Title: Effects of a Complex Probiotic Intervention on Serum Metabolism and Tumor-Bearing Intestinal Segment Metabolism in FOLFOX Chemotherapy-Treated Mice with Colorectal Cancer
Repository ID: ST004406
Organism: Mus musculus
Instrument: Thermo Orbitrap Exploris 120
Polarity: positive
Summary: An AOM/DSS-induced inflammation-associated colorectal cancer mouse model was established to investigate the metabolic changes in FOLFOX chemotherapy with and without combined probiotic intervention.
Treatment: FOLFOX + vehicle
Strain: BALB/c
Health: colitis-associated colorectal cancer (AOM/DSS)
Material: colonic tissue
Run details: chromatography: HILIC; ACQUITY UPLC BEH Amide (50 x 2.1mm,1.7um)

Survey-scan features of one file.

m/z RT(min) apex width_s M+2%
74.096 0.04 1.5e7 4 -
680.480 0.25 3.4e7 2 12
708.511 0.25 3.3e7 2 13
536.165 0.25 2.7e7 2 33
663.453 0.25 1.9e7 2 -
736.542 0.25 1.0e7 2 -
628.194 0.25 7.3e6 2 -
554.175 0.25 5.8e6 2 -
610.184 0.25 5.3e6 3 -
684.555 0.25 3.6e6 2 -
429.372 0.26 1.4e7 3 -
408.293 0.26 1.1e7 2 -
646.613 0.26 1.1e7 2 -
874.784 0.26 1.1e7 3 -
900.800 0.26 8.6e6 3 -
430.378 0.26 8.0e6 3 -
872.769 0.26 7.3e6 3 -
682.540 0.26 7.0e6 2 -
898.785 0.26 6.8e6 3 -
658.540 0.26 5.7e6 2 -
902.814 0.26 4.3e6 3 24
848.769 0.26 4.1e6 3 -
308.294 0.26 3.3e6 2 -
846.754 0.26 3.1e6 3 -
530.347 0.27 8.8e7 3 7
502.316 0.27 5.8e7 2 6
354.336 0.27 2.9e7 4 -
352.321 0.27 2.3e7 2 -
421.317 0.27 1.9e7 2 -
393.286 0.27 1.8e7 2 -
336.326 0.27 1.4e7 2 -
418.176 0.27 9.9e6 2 -
329.149 0.27 9.4e6 2 -
486.293 0.27 8.9e6 2 -
376.259 0.27 7.9e6 2 -
336.311 0.27 6.2e6 2 -
399.394 0.27 5.3e6 2 -
319.284 0.27 5.1e6 2 -
648.628 0.27 4.9e6 2 -
380.337 0.27 3.8e6 2 -
460.269 0.28 1.7e8 3 5
415.211 0.28 1.0e8 3 -
432.237 0.28 8.8e7 2 -
272.258 0.28 2.8e7 3 -
581.239 0.28 1.4e7 3 -
836.543 0.28 1.4e7 3 -
453.167 0.28 1.2e7 3 -
488.300 0.28 1.0e7 3 -
279.216 0.28 7.0e6 3 -
296.243 0.28 5.6e6 3 -
282.227 0.28 4.4e6 2 -
298.274 0.28 4.3e6 3 -
437.193 0.28 4.1e6 3 -
482.404 0.28 4.0e6 4 -
280.263 0.28 3.3e6 3 -
219.159 0.28 3.3e6 3 -
228.195 0.29 3.6e7 2 -
251.185 0.29 5.7e6 2 -
337.273 0.29 5.4e6 3 -
526.431 0.29 3.3e6 5 -
782.568 0.30 3.1e8 2 -
810.598 0.30 2.4e8 2 18
806.568 0.30 9.6e7 2 -
808.583 0.30 9.3e7 2 -
834.599 0.30 4.3e7 2 -
766.574 0.30 2.9e7 2 -
794.605 0.30 2.5e7 2 21
832.583 0.30 1.9e7 2 -
768.588 0.30 1.6e7 2 -
750.542 0.30 1.1e7 3 -
838.630 0.30 1.1e7 2 -
770.603 0.30 7.6e6 2 -
830.568 0.30 7.2e6 2 -
774.541 0.30 4.9e6 2 -
758.568 0.32 3.1e8 3 -
760.582 0.32 2.1e8 3 11
786.598 0.32 1.6e8 3 21
784.582 0.32 1.6e8 2 -
734.568 0.32 4.0e7 3 11
732.553 0.32 3.6e7 3 -
756.553 0.32 1.6e7 3 -
746.605 0.32 1.4e7 3 -
744.589 0.32 1.3e7 3 -
724.527 0.32 1.3e7 3 -
748.527 0.32 1.0e7 3 -
730.537 0.32 6.0e6 3 -
706.537 0.32 5.7e6 3 -
744.552 0.32 4.5e6 2 -
746.567 0.32 4.5e6 2 -
796.524 0.32 4.4e6 3 -
820.524 0.32 3.6e6 3 -
776.556 0.32 3.2e6 3 -
74.096 0.34 1.6e7 7 -
203.081 0.34 7.0e6 3 -
360.362 0.34 4.3e6 3 -
332.331 0.35 1.9e8 5 3
189.066 0.37 1.9e7 5 -
189.123 0.37 7.7e6 4 -
104.070 0.38 1.6e7 3 -
203.139 0.38 6.3e6 4 -
191.081 0.38 5.9e6 5 -
223.154 0.38 4.1e6 4 -
137.071 0.38 3.1e6 4 -
173.071 0.39 2.1e7 3 -
233.149 0.39 8.1e6 3 -
175.086 0.39 4.6e6 4 -
125.071 0.39 4.2e6 3 -
212.164 0.39 4.1e6 3 -
90.055 0.40 1.3e7 3 -
330.337 0.40 1.1e7 3 -
358.368 0.40 9.8e6 3 -
108.055 0.40 7.6e6 4 -
253.118 0.40 4.3e6 3 -
209.138 0.40 3.5e6 3 -
370.277 0.41 6.4e6 2 -
344.261 0.41 4.6e6 2 -
302.306 0.41 3.5e6 3 -
274.273 0.43 1.1e9 3 1
304.299 0.43 4.0e8 5 2
318.300 0.44 1.4e7 3 -
123.055 0.45 2.7e8 3 -
195.122 0.45 9.7e6 4 -
217.104 0.45 5.0e6 4 -
175.107 0.45 3.9e6 3 -
279.097 0.46 6.5e6 4 -
363.082 0.46 6.2e6 3 -
134.081 0.46 5.5e6 4 -
151.096 0.46 5.0e6 4 -
191.102 0.46 4.7e6 5 -
120.065 0.47 8.4e6 4 -
161.092 0.48 1.0e7 5 -
300.289 0.50 2.6e7 4 2
282.279 0.50 1.4e7 4 1
344.228 0.50 3.7e6 4 -
388.254 0.51 3.8e6 5 -
108.055 0.52 8.1e6 7 -
111.055 0.54 1.4e7 7 -
398.290 0.54 5.4e6 5 -
187.107 0.54 5.0e6 3 -
426.321 0.54 3.3e6 3 -
147.076 0.55 1.7e7 3 -
244.263 0.55 8.7e6 3 -
177.087 0.55 5.9e6 3 -
298.096 0.55 5.5e6 2 -
432.280 0.55 3.2e6 4 -
792.589 0.56 4.5e7 3 -
790.574 0.56 3.2e7 3 -
818.604 0.56 2.4e7 3 -
854.569 0.56 1.3e7 3 -
816.589 0.56 1.3e7 3 -
858.599 0.56 1.0e7 3 -
856.582 0.56 6.5e6 3 -
822.637 0.56 6.0e6 3 23
886.631 0.56 5.8e6 3 -
860.612 0.56 5.5e6 3 -
864.646 0.56 4.4e6 3 30
882.599 0.56 3.5e6 3 -
834.599 0.57 9.4e7 3 -
766.573 0.57 7.3e7 3 28
794.604 0.57 5.5e7 3 20
832.583 0.57 3.9e7 3 -
838.630 0.57 2.0e7 3 15
774.542 0.57 1.9e7 3 -
830.568 0.57 1.4e7 3 -
776.557 0.57 1.1e7 3 -
778.573 0.57 4.6e6 3 -
92.734 0.57 4.1e6 3 -
862.630 0.57 4.0e6 3 -
772.526 0.57 3.5e6 4 -
780.589 0.57 3.5e6 3 -
89.619 0.57 3.1e6 2 -
810.598 0.58 3.5e8 4 16
808.583 0.58 1.2e8 4 -
806.568 0.58 1.1e8 4 -
750.542 0.58 2.7e7 4 -
748.527 0.58 2.2e7 5 -
90.067 0.58 1.6e7 4 -
752.557 0.58 1.5e7 5 16
360.362 0.58 1.1e7 3 -
90.179 0.58 7.9e6 3 -
848.556 0.58 4.6e6 3 23
332.330 0.59 6.3e8 3 3
782.568 0.59 3.0e8 5 -
724.527 0.59 2.1e7 7 -
86.953 0.59 1.4e7 5 -
804.551 0.59 6.5e6 5 -
87.064 0.59 6.3e6 4 -
820.524 0.59 3.6e6 5 -
797.584 0.59 3.6e6 5 19
742.574 0.60 8.0e6 5 -
84.285 0.60 6.0e6 3 -
87.176 0.60 4.3e6 3 -
304.299 0.61 1.7e9 4 2
784.582 0.61 1.3e8 7 -
91.054 0.61 1.2e7 4 -
84.510 0.61 8.6e6 3 -
84.397 0.61 4.7e6 3 -
91.056 0.61 4.7e6 4 -
212.237 0.61 3.5e6 4 -
786.599 0.62 1.4e8 7 23
746.605 0.62 1.5e7 9 12
780.551 0.62 1.1e7 8 -
744.589 0.62 1.1e7 9 -
87.400 0.62 5.6e6 4 -
84.621 0.62 4.1e6 3 -
792.551 0.62 3.6e6 8 -
726.538 0.62 3.5e6 8 -
758.568 0.63 3.5e8 8 -
760.582 0.63 2.4e8 9 12
756.553 0.63 1.9e7 8 -
768.552 0.63 1.1e7 9 26
772.584 0.63 5.4e6 8 -
796.524 0.63 4.7e6 7 -
766.535 0.63 3.8e6 9 -
87.400 0.66 4.2e6 6 -
342.336 0.66 4.2e6 5 -
759.571 0.67 1.6e8 8 -
84.286 0.67 1.6e7 8 -
84.397 0.67 7.7e6 7 -
318.279 0.67 6.9e6 5 -
764.522 0.67 5.4e6 8 -
84.621 0.67 4.3e6 6 -
718.574 0.67 3.6e6 9 -
84.081 0.67 3.3e6 7 -
732.553 0.68 4.8e7 9 -
744.552 0.68 9.2e6 8 -
730.537 0.68 7.8e6 8 -
746.567 0.68 6.3e6 8 21
740.521 0.68 5.3e6 9 -
742.536 0.68 4.3e6 8 -
734.568 0.69 6.7e7 9 11
720.552 0.70 4.2e6 7 12
706.537 0.71 1.1e7 8 10
102.127 0.71 3.8e6 6 -
716.522 0.72 4.0e6 9 -
228.268 0.74 4.9e6 7 -
226.180 0.74 4.0e6 4 -
108.055 0.76 3.9e6 20 -
500.303 0.77 8.2e6 10 6
74.096 0.78 1.3e7 8 -
111.055 0.78 1.2e7 18 -
320.294 0.78 9.7e6 7 2
517.330 0.78 7.2e6 11 5
531.309 0.79 5.5e6 13 6
346.331 0.80 5.9e6 7 -
200.237 0.81 5.3e6 6 -
703.575 0.81 5.1e6 21 12
230.248 0.88 2.4e7 5 1
318.300 0.90 9.6e7 3 2
353.232 0.90 2.7e7 4 3
154.097 0.90 6.3e6 5 -
485.287 0.91 7.4e6 14 5
467.277 0.91 3.9e6 14 5
136.061 1.01 4.3e6 3 -
111.055 1.04 8.9e6 7 -
74.096 1.05 1.4e7 18 -
136.062 1.07 4.7e7 5 -
338.050 1.11 3.4e6 10 -
713.066 1.12 1.9e7 10 80
711.069 1.12 1.7e7 10 -
709.072 1.12 8.6e6 9 -
717.060 1.12 8.5e6 13 42
137.045 1.17 2.5e8 2 -
138.043 1.17 3.4e6 2 -
137.045 1.20 7.9e8 7 -
182.103 1.20 1.2e7 7 -
114.066 1.21 6.7e7 6 -
250.104 1.21 1.7e7 5 1
175.001 1.21 1.4e7 6 7
159.028 1.21 1.3e7 6 -
138.043 1.21 1.1e7 7 -
273.084 1.22 4.9e7 6 1
652.337 1.22 5.2e6 5 12
295.066 1.23 4.4e6 6 -
268.104 1.24 1.2e7 6 1
137.054 1.24 3.8e6 6 -
239.106 1.33 8.3e6 2 -
137.045 1.34 3.8e8 6 -
182.103 1.34 1.5e7 4 -
111.055 1.35 5.6e6 4 -
652.337 1.37 1.3e7 5 9
533.325 1.38 5.5e7 5 5
516.299 1.38 1.0e7 5 5
498.288 1.38 5.6e6 5 5
561.357 1.38 4.3e6 5 7
758.569 1.39 1.2e7 16 -
760.584 1.39 1.1e7 17 13
782.569 1.39 9.3e6 11 -
810.600 1.39 8.1e6 11 20
1031.589 1.39 3.5e6 3 25
734.569 1.39 3.5e6 33 -
786.600 1.40 7.7e6 17 -
784.583 1.40 5.3e6 15 -
456.405 1.40 3.8e6 9 6
476.373 1.40 3.2e6 9 -
531.309 1.41 3.2e7 5 -
514.283 1.41 9.0e6 5 -
650.321 1.41 3.9e6 7 -
454.389 1.42 1.5e7 10 -
536.265 1.42 3.1e6 5 -
74.096 1.44 1.5e7 7 -
111.055 1.44 4.9e6 5 -
448.342 1.45 2.7e7 11 -
198.062 1.45 5.0e6 4 -
452.373 1.46 1.2e7 11 -
529.294 1.46 4.2e6 5 -
428.373 1.49 7.4e7 10 4
450.359 1.49 3.8e6 11 -
426.357 1.50 7.3e7 11 -
166.072 1.50 4.8e6 5 -
102.128 1.51 7.4e6 13 -
414.357 1.53 6.2e6 9 3
245.186 1.53 3.9e6 9 -
554.254 1.54 6.3e6 7 13
561.356 1.54 4.1e6 6 -
533.325 1.55 3.9e7 6 5
424.342 1.55 3.6e7 9 -
480.277 1.55 1.9e7 6 3
516.298 1.55 1.6e7 5 5
538.281 1.55 7.0e6 7 5
74.096 1.56 1.8e7 9 -
102.128 1.56 8.5e6 21 -
400.341 1.57 2.1e8 7 4
807.636 1.57 3.2e6 8 -
811.668 1.59 2.2e7 9 -
813.683 1.59 2.0e7 9 15
398.326 1.59 1.5e7 8 -
74.096 1.62 1.8e7 17 -
812.671 1.62 1.1e7 9 -
809.652 1.62 3.3e6 9 -
396.311 1.63 5.6e6 7 -
386.326 1.63 4.9e6 7 5
785.652 1.63 3.9e6 9 -
112.050 1.63 3.9e6 5 -
111.055 1.64 5.5e6 8 -
783.637 1.64 3.9e6 9 -
372.311 1.66 3.9e7 6 3
370.295 1.66 1.3e7 7 -
358.295 1.66 5.5e6 7 3
757.622 1.66 4.4e6 8 -
759.636 1.67 3.2e6 7 -
78.175 1.69 1.3e7 3 -
731.605 1.70 4.1e7 6 11
729.590 1.70 2.1e7 7 -
368.279 1.71 3.5e6 6 -
717.590 1.72 5.5e6 6 9
703.573 1.73 4.7e8 5 11
701.559 1.73 3.7e7 6 -
78.175 1.73 2.2e7 3 -
725.557 1.73 1.5e7 6 12
410.290 1.73 1.1e7 5 -
741.530 1.73 1.1e7 6 16
78.287 1.73 9.4e6 5 -
689.559 1.74 1.5e7 5 11
231.170 1.74 8.4e6 7 -
508.376 1.74 3.4e6 6 -
181.028 1.74 3.2e6 28 -
146.117 1.75 6.6e7 4 -
155.174 1.75 1.4e7 4 -
568.339 1.75 1.1e7 6 -
494.360 1.75 3.9e6 6 -
87.044 1.75 3.4e6 4 -
279.079 1.76 1.8e7 4 4
344.279 1.76 8.3e6 6 -
165.051 1.76 4.5e6 29 -
88.112 1.76 4.3e6 25 -
147.091 1.76 3.6e6 4 -
544.339 1.77 4.0e7 6 -
506.360 1.77 1.3e7 6 -
675.543 1.77 6.5e6 6 10
490.329 1.77 3.4e6 4 -
486.295 1.77 3.3e6 5 -
526.292 1.77 3.3e6 5 -
466.329 1.78 3.9e7 5 4
504.344 1.78 4.0e6 4 -
480.344 1.80 8.9e7 4 4
464.313 1.80 8.4e7 5 -
580.433 1.80 5.4e6 4 -
904.590 1.80 4.9e6 5 19
502.292 1.80 3.4e6 6 30
979.604 1.81 6.5e6 5 -
578.418 1.82 8.2e6 5 -
452.313 1.82 4.1e6 6 5
561.356 1.82 4.0e6 5 -
533.325 1.83 1.8e8 5 6
516.298 1.83 2.1e7 5 -
498.288 1.83 1.2e7 5 4
1031.590 1.83 8.2e6 5 32
1048.616 1.83 7.6e6 5 28
480.278 1.83 5.6e6 5 -
462.267 1.83 3.8e6 5 -
462.297 1.84 1.9e7 5 -
552.402 1.84 9.0e6 5 6
953.589 1.84 8.6e6 4 21
438.297 1.85 1.2e8 4 4
550.386 1.85 4.4e7 4 -
382.258 1.85 9.9e6 4 -
572.370 1.85 9.8e6 5 -
538.281 1.85 5.8e6 7 -
554.254 1.85 5.0e6 7 15
